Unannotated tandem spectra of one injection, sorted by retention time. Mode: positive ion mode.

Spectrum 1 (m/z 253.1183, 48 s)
mz_values <- c(87.048, 110.073, 120.084, 121.084, 144.079, 150.056, 159.001, 166.086, 188.108, 195.105, 207.117, 217.066, 248.162, 253.115)
intensity_values <- c(130, 158, 936, 248, 185, 162, 166, 999, 189, 216, 450, 144, 166, 585)

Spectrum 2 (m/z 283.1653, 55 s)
mz_values <- c(83.062, 84.083, 103.053, 120.079, 121.080, 122.057, 124.946, 132.101, 135.090, 151.037, 154.061, 183.110, 230.032, 283.164)
intensity_values <- c(91, 78, 63, 89, 73, 97, 69, 97, 80, 80, 69, 166, 89, 999)

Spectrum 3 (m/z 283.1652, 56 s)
mz_values <- c(83.048, 83.060, 88.032, 98.059, 159.094, 162.042, 162.086, 162.999, 164.123, 183.114, 185.165, 221.123, 281.112, 283.163)
intensity_values <- c(69, 92, 73, 65, 73, 110, 73, 67, 75, 142, 65, 67, 96, 999)

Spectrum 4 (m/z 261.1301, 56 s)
mz_values <- c(86.097, 90.059, 145.094, 152.069, 171.091, 175.118, 185.089, 188.109, 211.166, 215.054, 217.137, 242.136, 244.110, 261.132)
intensity_values <- c(135, 132, 91, 91, 91, 95, 105, 98, 98, 112, 156, 102, 146, 999)

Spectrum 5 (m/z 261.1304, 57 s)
mz_values <- c(86.106, 103.022, 103.064, 123.057, 128.070, 131.059, 144.012, 160.087, 173.089, 175.011, 209.102, 217.133, 229.100, 261.128)
intensity_values <- c(127, 139, 111, 115, 123, 131, 127, 131, 107, 111, 163, 115, 123, 999)

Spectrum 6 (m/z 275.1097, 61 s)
mz_values <- c(117.063, 132.083, 133.037, 144.080, 147.123, 149.005, 159.094, 166.086, 174.083, 187.118, 250.023, 256.129, 259.104, 275.110)
intensity_values <- c(310, 589, 260, 919, 450, 340, 569, 579, 340, 599, 280, 350, 519, 999)

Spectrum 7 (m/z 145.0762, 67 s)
mz_values <- c(85.020, 91.059, 99.042, 118.063, 124.011, 130.065, 143.078, 145.075)
intensity_values <- c(79, 47, 51, 84, 47, 63, 56, 999)

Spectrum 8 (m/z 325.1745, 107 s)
mz_values <- c(101.068, 134.049, 189.103, 201.129, 207.112, 208.114, 208.137, 215.138, 266.107, 269.091, 278.086, 307.132, 323.160, 325.176)
intensity_values <- c(38, 24, 24, 23, 345, 28, 26, 27, 31, 39, 29, 30, 48, 999)

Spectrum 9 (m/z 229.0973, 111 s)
mz_values <- c(86.095, 91.050, 122.072, 129.100, 135.065, 136.084, 140.082, 144.056, 171.052, 201.071, 212.038, 214.046, 215.058, 229.098)
intensity_values <- c(92, 92, 73, 79, 108, 89, 76, 120, 101, 95, 222, 92, 76, 999)

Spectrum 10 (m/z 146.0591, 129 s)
mz_values <- c(91.055, 99.079, 118.060, 127.040, 128.050, 146.058)
intensity_values <- c(57, 88, 114, 50, 231, 999)

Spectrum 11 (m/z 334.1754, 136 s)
mz_values <- c(84.082, 86.097, 132.099, 150.059, 157.136, 184.097, 185.136, 254.111, 256.098, 263.143, 271.138, 285.136, 332.123, 334.180)
intensity_values <- c(500, 999, 500, 544, 799, 455, 588, 621, 588, 721, 466, 455, 666, 500)

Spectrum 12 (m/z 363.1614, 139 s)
mz_values <- c(86.096, 120.079, 132.099, 165.061, 171.114, 182.083, 185.166, 263.139, 285.171, 305.156, 311.164, 345.224, 361.175, 363.162)
intensity_values <- c(104, 76, 65, 78, 97, 64, 75, 111, 66, 149, 74, 70, 83, 999)

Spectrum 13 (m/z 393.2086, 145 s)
mz_values <- c(84.079, 102.055, 120.080, 136.074, 201.118, 229.121, 265.111, 273.123, 274.110, 277.115, 295.134, 348.145, 391.188, 393.209)
intensity_values <- c(401, 320, 799, 764, 621, 501, 243, 259, 312, 285, 266, 301, 470, 999)

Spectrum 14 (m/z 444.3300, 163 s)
mz_values <- c(89.082, 107.075, 115.116, 147.081, 207.134, 225.149, 226.151, 253.150, 267.170, 285.186, 295.171, 427.299, 428.301, 444.332)
intensity_values <- c(101, 124, 262, 184, 114, 528, 103, 104, 289, 242, 191, 999, 159, 92)

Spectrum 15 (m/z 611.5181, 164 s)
mz_values <- c(87.067, 89.083, 111.073, 133.120, 155.111, 175.143, 177.159, 195.174, 239.211, 243.186, 283.250, 287.226, 331.260, 608.476)
intensity_values <- c(175, 999, 83, 920, 96, 78, 428, 82, 85, 95, 94, 83, 78, 167)

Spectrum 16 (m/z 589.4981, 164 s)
mz_values <- c(86.122, 87.067, 89.083, 95.073, 133.121, 137.096, 177.160, 199.148, 239.211, 243.188, 283.250, 287.224, 331.254, 586.472)
intensity_values <- c(105, 212, 999, 96, 958, 76, 385, 86, 99, 101, 77, 75, 82, 92)

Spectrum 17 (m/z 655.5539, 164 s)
mz_values <- c(87.067, 89.083, 111.072, 131.104, 133.121, 177.158, 199.147, 221.195, 239.212, 283.250, 331.262, 652.516, 653.015, 653.521)
intensity_values <- c(201, 999, 79, 83, 853, 346, 79, 89, 84, 82, 91, 449, 231, 145)

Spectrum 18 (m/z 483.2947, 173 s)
mz_values <- c(119.085, 143.084, 157.101, 159.114, 171.118, 183.115, 195.119, 315.230, 369.205, 375.254, 411.248, 427.250, 429.262, 445.257)
intensity_values <- c(544, 600, 554, 592, 491, 458, 501, 981, 579, 999, 447, 452, 801, 742)

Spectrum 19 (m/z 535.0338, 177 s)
mz_values <- c(142.067, 167.973, 183.946, 185.985, 188.072, 191.975, 201.962, 302.988, 303.984, 311.964, 319.999, 347.967, 348.975, 535.033)
intensity_values <- c(72, 74, 79, 79, 295, 80, 431, 999, 184, 91, 89, 85, 360, 663)

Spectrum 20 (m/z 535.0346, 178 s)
mz_values <- c(144.086, 155.957, 183.950, 188.072, 201.963, 277.976, 302.987, 303.995, 311.969, 319.990, 347.965, 348.975, 533.311, 535.035)
intensity_values <- c(145, 145, 146, 323, 152, 117, 999, 205, 162, 185, 185, 366, 160, 481)

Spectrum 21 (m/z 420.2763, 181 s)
mz_values <- c(93.072, 107.084, 147.111, 152.046, 165.067, 168.095, 200.142, 217.099, 243.106, 384.256, 401.279, 402.255, 403.244, 420.274)
intensity_values <- c(219, 232, 202, 198, 190, 228, 190, 198, 223, 253, 219, 207, 287, 999)

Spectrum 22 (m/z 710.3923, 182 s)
mz_values <- c(275.121, 293.127, 326.163, 327.170, 386.183, 387.192, 399.194, 458.208, 459.214, 460.222, 585.311, 586.315, 708.373, 710.391)
intensity_values <- c(160, 669, 389, 478, 164, 145, 134, 273, 422, 715, 819, 214, 416, 999)

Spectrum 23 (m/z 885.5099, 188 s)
mz_values <- c(343.164, 344.171, 376.203, 508.245, 509.253, 510.262, 633.325, 634.330, 635.342, 636.347, 760.431, 761.431, 883.492, 885.513)
intensity_values <- c(503, 99, 173, 136, 137, 226, 145, 108, 381, 152, 566, 212, 432, 999)

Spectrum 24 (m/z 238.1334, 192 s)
mz_values <- c(79.052, 82.065, 83.084, 130.053, 141.055, 156.083, 161.058, 170.075, 174.104, 193.097, 221.153, 225.104, 236.115, 238.135)
intensity_values <- c(116, 97, 111, 116, 111, 82, 140, 135, 150, 106, 125, 135, 92, 999)

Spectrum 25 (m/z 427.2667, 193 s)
mz_values <- c(134.105, 135.122, 141.068, 169.090, 390.263, 394.276, 395.277, 408.245, 408.281, 409.289, 424.318, 424.364, 425.324, 427.268)
intensity_values <- c(99, 100, 108, 110, 160, 274, 118, 130, 187, 128, 999, 95, 763, 997)

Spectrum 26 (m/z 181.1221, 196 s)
mz_values <- c(95.084, 98.974, 107.084, 121.063, 121.098, 123.084, 130.964, 135.112, 145.097, 159.050, 163.108, 181.124)
intensity_values <- c(135, 84, 68, 100, 223, 88, 88, 135, 119, 191, 111, 999)

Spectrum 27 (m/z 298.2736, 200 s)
mz_values <- c(79.051, 83.086, 113.101, 137.132, 163.145, 207.136, 209.103, 215.178, 236.039, 237.194, 243.058, 247.240, 257.250, 298.276)
intensity_values <- c(199, 268, 194, 236, 199, 153, 162, 157, 166, 162, 171, 259, 204, 999)

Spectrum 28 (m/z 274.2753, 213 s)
mz_values <- c(88.076, 123.098, 137.078, 160.065, 193.101, 202.131, 210.921, 213.247, 219.083, 239.101, 241.124, 245.166, 255.137, 274.278)
intensity_values <- c(51, 73, 78, 80, 53, 63, 58, 63, 46, 49, 61, 150, 61, 999)

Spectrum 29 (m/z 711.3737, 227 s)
mz_values <- c(126.089, 134.059, 343.168, 383.176, 401.183, 443.190, 459.185, 460.189, 461.207, 462.208, 584.269, 586.290, 587.296, 711.376)
intensity_values <- c(275, 230, 442, 327, 496, 410, 237, 343, 967, 471, 211, 999, 275, 855)

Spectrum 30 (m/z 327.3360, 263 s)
mz_values <- c(84.082, 85.066, 95.087, 113.964, 121.100, 122.058, 186.124, 243.257, 252.134, 304.214, 308.288, 313.685, 317.713, 327.341)
intensity_values <- c(183, 109, 113, 101, 97, 113, 97, 113, 124, 109, 155, 132, 136, 999)

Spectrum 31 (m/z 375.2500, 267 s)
mz_values <- c(97.063, 109.097, 142.088, 151.039, 170.081, 209.151, 218.128, 255.230, 256.237, 257.137, 268.150, 297.036, 315.236, 375.253)
intensity_values <- c(48, 52, 55, 48, 38, 54, 42, 999, 267, 40, 40, 43, 47, 738)

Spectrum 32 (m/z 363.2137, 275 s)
mz_values <- c(109.079, 130.070, 136.930, 162.969, 180.139, 207.136, 237.048, 294.208, 324.215, 361.190, 361.230, 361.260, 361.304, 363.210)
intensity_values <- c(128, 124, 107, 91, 78, 124, 91, 78, 107, 136, 268, 132, 78, 999)

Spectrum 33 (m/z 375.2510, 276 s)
mz_values <- c(97.063, 145.099, 176.069, 191.015, 207.071, 218.099, 255.227, 256.198, 271.178, 293.161, 336.244, 361.319, 373.328, 375.253)
intensity_values <- c(86, 119, 116, 112, 101, 93, 130, 89, 101, 89, 101, 93, 104, 999)

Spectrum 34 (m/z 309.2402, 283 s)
mz_values <- c(96.088, 123.114, 133.075, 137.140, 191.110, 201.045, 211.063, 240.140, 249.147, 282.028, 287.682, 299.083, 299.229, 309.239)
intensity_values <- c(161, 151, 182, 116, 126, 136, 121, 116, 156, 121, 131, 136, 146, 999)

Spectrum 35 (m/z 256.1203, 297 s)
mz_values <- c(152.061, 179.069, 188.085, 190.095, 191.106, 196.099, 197.105, 200.087, 203.105, 205.105, 210.089, 226.108, 233.123, 234.108)
intensity_values <- c(107, 143, 453, 162, 135, 722, 162, 135, 327, 176, 151, 999, 121, 156)

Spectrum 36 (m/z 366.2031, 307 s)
mz_values <- c(85.099, 86.095, 87.097, 106.069, 119.087, 123.095, 126.089, 147.125, 163.122, 172.950, 311.204, 316.923, 346.665, 366.198)
intensity_values <- c(171, 151, 151, 100, 120, 125, 120, 125, 166, 110, 105, 130, 135, 999)

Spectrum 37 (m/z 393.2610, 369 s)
mz_values <- c(83.085, 105.071, 125.131, 135.043, 142.079, 167.036, 196.149, 197.121, 211.148, 251.179, 333.244, 377.311, 391.302, 393.260)
intensity_values <- c(26, 22, 21, 28, 17, 21, 18, 17, 35, 21, 23, 18, 16, 999)

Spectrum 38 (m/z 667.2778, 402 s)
mz_values <- c(257.113, 377.177, 405.202, 419.220, 421.204, 434.215, 435.224, 501.190, 506.192, 517.220, 563.270, 580.264, 649.271, 667.279)
intensity_values <- c(279, 369, 248, 227, 286, 317, 344, 245, 224, 596, 424, 224, 675, 999)

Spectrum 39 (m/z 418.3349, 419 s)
mz_values <- c(120.079, 123.037, 137.058, 138.066, 166.086, 175.073, 177.091, 178.092, 273.218, 339.176, 400.337, 403.357, 416.332, 418.333)
intensity_values <- c(173, 124, 425, 100, 239, 133, 321, 162, 175, 104, 310, 270, 106, 999)

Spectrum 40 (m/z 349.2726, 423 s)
mz_values <- c(91.058, 101.065, 137.083, 139.093, 145.095, 163.145, 193.088, 219.218, 229.015, 249.095, 334.331, 347.191, 347.323, 349.269)
intensity_values <- c(84, 100, 64, 72, 84, 119, 96, 88, 147, 103, 84, 84, 96, 999)

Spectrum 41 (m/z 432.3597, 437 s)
mz_values <- c(95.085, 122.072, 123.077, 137.131, 150.067, 151.075, 152.079, 164.082, 165.088, 191.107, 206.129, 413.345, 414.344, 432.361)
intensity_values <- c(47, 88, 60, 81, 125, 999, 112, 39, 39, 162, 37, 39, 46, 875)

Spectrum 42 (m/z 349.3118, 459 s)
mz_values <- c(81.069, 83.091, 97.101, 111.083, 111.115, 121.097, 124.052, 130.980, 181.087, 182.151, 197.133, 198.182, 247.060, 322.806)
intensity_values <- c(470, 490, 372, 529, 431, 627, 999, 372, 470, 392, 451, 627, 372, 490)

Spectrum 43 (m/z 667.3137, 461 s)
mz_values <- c(403.181, 405.209, 419.217, 479.241, 480.248, 502.242, 521.289, 551.266, 565.278, 566.274, 579.299, 580.302, 581.308, 667.314)
intensity_values <- c(118, 114, 124, 438, 200, 138, 106, 110, 239, 144, 126, 454, 216, 999)

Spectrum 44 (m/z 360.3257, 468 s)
mz_values <- c(79.052, 81.066, 95.048, 98.044, 98.060, 123.075, 138.087, 167.105, 179.175, 255.113, 261.193, 277.191, 289.243, 360.329)
intensity_values <- c(60, 44, 44, 60, 210, 47, 86, 53, 69, 49, 69, 49, 55, 999)

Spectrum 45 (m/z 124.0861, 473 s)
mz_values <- c(83.056, 124.085)
intensity_values <- c(52, 999)

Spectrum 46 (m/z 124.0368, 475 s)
mz_values <- c(83.060, 124.037)
intensity_values <- c(185, 999)

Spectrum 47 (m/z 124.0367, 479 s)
mz_values <- c(107.056)
intensity_values <- c(999)

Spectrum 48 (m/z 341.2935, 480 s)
mz_values <- c(130.050, 143.059, 158.084, 159.088, 165.088, 171.089, 172.099, 185.106, 189.077, 209.196, 227.156, 235.172, 241.165, 341.295)
intensity_values <- c(22, 52, 171, 42, 22, 253, 30, 28, 23, 25, 56, 19, 28, 999)

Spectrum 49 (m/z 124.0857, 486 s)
mz_values <- c(123.089, 123.120, 124.034, 124.085)
intensity_values <- c(149, 50, 117, 999)

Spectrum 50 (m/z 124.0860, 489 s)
mz_values <- c(123.080, 124.036, 124.088, 124.391)
intensity_values <- c(126, 136, 999, 36)

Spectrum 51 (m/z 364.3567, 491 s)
mz_values <- c(81.072, 83.085, 85.024, 97.067, 113.059, 124.076, 149.023, 167.106, 362.280, 364.358)
intensity_values <- c(34, 49, 63, 49, 36, 49, 54, 36, 54, 999)

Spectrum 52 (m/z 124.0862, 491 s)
mz_values <- c(83.061, 107.058, 124.084)
intensity_values <- c(70, 61, 999)

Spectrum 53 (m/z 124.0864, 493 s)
mz_values <- c(97.075, 124.088)
intensity_values <- c(59, 999)

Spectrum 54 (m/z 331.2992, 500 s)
mz_values <- c(91.055, 93.060, 107.049, 108.053, 109.076, 121.065, 139.072, 166.096, 183.061, 187.073, 234.003, 271.129, 274.045, 293.148)
intensity_values <- c(999, 543, 825, 651, 716, 955, 673, 630, 521, 716, 716, 348, 543, 565)

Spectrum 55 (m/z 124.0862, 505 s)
mz_values <- c(123.062, 123.087, 123.110, 124.035, 124.086)
intensity_values <- c(25, 108, 44, 113, 999)

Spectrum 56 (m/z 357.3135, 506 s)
mz_values <- c(107.048, 133.064, 147.080, 158.083, 171.092, 355.264, 355.309, 357.314)
intensity_values <- c(11, 23, 14, 24, 32, 23, 468, 999)

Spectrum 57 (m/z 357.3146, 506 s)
mz_values <- c(133.065, 147.080, 158.084, 171.092, 355.311, 357.315)
intensity_values <- c(22, 16, 29, 36, 579, 999)

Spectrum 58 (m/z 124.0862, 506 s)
mz_values <- c(123.080, 123.957, 124.037, 124.057, 124.086)
intensity_values <- c(82, 55, 125, 67, 999)

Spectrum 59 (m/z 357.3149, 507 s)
mz_values <- c(133.064, 158.083, 171.091, 175.146, 185.108, 355.311, 357.316)
intensity_values <- c(22, 50, 65, 18, 18, 841, 999)

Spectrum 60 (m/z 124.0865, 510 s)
mz_values <- c(83.061, 124.087)
intensity_values <- c(29, 999)

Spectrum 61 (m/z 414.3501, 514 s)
mz_values <- c(95.088, 107.048, 121.069, 123.082, 150.067, 151.075, 152.083, 153.057, 163.112, 191.106, 203.127, 229.115, 412.355, 414.351)
intensity_values <- c(43, 54, 68, 43, 146, 999, 126, 88, 68, 192, 54, 43, 48, 855)

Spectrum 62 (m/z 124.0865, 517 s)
mz_values <- c(123.086, 124.038, 124.086)
intensity_values <- c(107, 170, 999)

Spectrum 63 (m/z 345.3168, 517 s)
mz_values <- c(83.091, 91.056, 105.071, 111.083, 113.056, 123.079, 133.065, 144.045, 173.979, 222.085, 255.113, 306.032, 324.032, 345.315)
intensity_values <- c(59, 64, 66, 64, 103, 73, 49, 51, 51, 56, 54, 44, 54, 999)

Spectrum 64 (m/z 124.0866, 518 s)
mz_values <- c(82.065, 124.086)
intensity_values <- c(38, 999)

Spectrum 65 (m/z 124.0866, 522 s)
mz_values <- c(83.059, 84.025, 124.084)
intensity_values <- c(106, 63, 999)

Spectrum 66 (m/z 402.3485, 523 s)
mz_values <- c(108.056, 121.063, 123.046, 136.053, 137.059, 138.065, 149.067, 150.068, 163.072, 177.091, 178.094, 191.110, 192.114, 402.349)
intensity_values <- c(8, 8, 8, 15, 98, 44, 10, 31, 16, 121, 10, 12, 12, 999)

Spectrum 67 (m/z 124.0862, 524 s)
mz_values <- c(83.060, 124.087)
intensity_values <- c(37, 999)

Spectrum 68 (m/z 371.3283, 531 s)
mz_values <- c(107.051, 119.054, 133.062, 147.080, 161.100, 177.089, 213.138, 245.172, 287.246, 310.260, 329.035, 369.036, 369.324, 371.330)
intensity_values <- c(17, 10, 30, 14, 14, 11, 17, 14, 11, 21, 13, 12, 124, 999)

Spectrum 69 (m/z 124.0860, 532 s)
mz_values <- c(123.087, 124.035, 124.086)
intensity_values <- c(83, 214, 999)

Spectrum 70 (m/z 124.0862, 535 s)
mz_values <- c(83.061, 124.086)
intensity_values <- c(114, 999)

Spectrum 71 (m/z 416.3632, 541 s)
mz_values <- c(95.084, 123.079, 150.068, 151.074, 152.078, 164.085, 165.089, 177.089, 191.105, 192.109, 205.122, 219.142, 373.308, 416.364)
intensity_values <- c(9, 29, 69, 363, 48, 9, 17, 47, 85, 14, 47, 11, 10, 999)

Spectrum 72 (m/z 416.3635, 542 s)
mz_values <- c(95.085, 107.048, 122.072, 123.077, 150.066, 151.075, 152.079, 153.081, 163.073, 176.083, 177.090, 191.106, 205.121, 416.364)
intensity_values <- c(12, 12, 28, 45, 75, 516, 49, 12, 21, 12, 44, 129, 51, 999)

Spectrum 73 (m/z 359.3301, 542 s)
mz_values <- c(95.082, 109.099, 119.045, 121.063, 143.083, 159.114, 167.121, 189.160, 231.140, 264.155, 357.186, 357.239, 357.283, 359.327)
intensity_values <- c(136, 92, 48, 157, 44, 69, 50, 52, 54, 46, 77, 54, 153, 999)

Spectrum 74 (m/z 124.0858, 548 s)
mz_values <- c(84.076, 124.086)
intensity_values <- c(67, 999)

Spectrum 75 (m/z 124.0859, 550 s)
mz_values <- c(83.060, 124.085)
intensity_values <- c(80, 999)

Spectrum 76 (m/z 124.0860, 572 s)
mz_values <- c(123.100, 124.034, 124.065, 124.087)
intensity_values <- c(54, 181, 26, 999)

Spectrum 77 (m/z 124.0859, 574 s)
mz_values <- c(83.058, 124.086)
intensity_values <- c(56, 999)

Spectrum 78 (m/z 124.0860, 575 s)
mz_values <- c(83.060, 107.061, 124.085)
intensity_values <- c(103, 18, 999)

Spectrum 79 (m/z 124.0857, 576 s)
mz_values <- c(106.063, 124.087)
intensity_values <- c(63, 999)

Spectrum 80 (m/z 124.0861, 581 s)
mz_values <- c(83.058, 124.086)
intensity_values <- c(37, 999)

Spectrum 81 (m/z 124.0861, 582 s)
mz_values <- c(83.060, 100.946, 108.045, 124.085)
intensity_values <- c(17, 33, 24, 999)

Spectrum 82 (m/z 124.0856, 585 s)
mz_values <- c(83.060, 124.087)
intensity_values <- c(32, 999)

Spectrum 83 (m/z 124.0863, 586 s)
mz_values <- c(83.059, 124.086)
intensity_values <- c(51, 999)

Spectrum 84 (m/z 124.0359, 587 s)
mz_values <- c(84.040, 124.038)
intensity_values <- c(581, 999)

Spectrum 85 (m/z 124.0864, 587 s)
mz_values <- c(83.057, 124.086)
intensity_values <- c(33, 999)

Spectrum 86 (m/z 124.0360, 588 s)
mz_values <- c(83.060, 124.036)
intensity_values <- c(116, 999)

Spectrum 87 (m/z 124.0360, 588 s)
mz_values <- c(83.060, 124.037)
intensity_values <- c(203, 999)

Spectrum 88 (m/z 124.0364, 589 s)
mz_values <- c(83.061, 95.092, 107.044, 124.036)
intensity_values <- c(311, 233, 244, 999)

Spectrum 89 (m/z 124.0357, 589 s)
mz_values <- c(83.061, 84.045, 105.953, 124.034)
intensity_values <- c(225, 315, 99, 999)

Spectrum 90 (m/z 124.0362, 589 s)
mz_values <- c(123.100, 124.035, 124.085)
intensity_values <- c(65, 297, 999)

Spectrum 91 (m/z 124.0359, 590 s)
mz_values <- c(83.062, 124.037)
intensity_values <- c(349, 999)

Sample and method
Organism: Homo sapiens
Acquired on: maXis
Extract: methanol-water (1:1)
Method: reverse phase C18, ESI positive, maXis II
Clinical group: healthy
Material: feces
Data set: twin study
MassIVE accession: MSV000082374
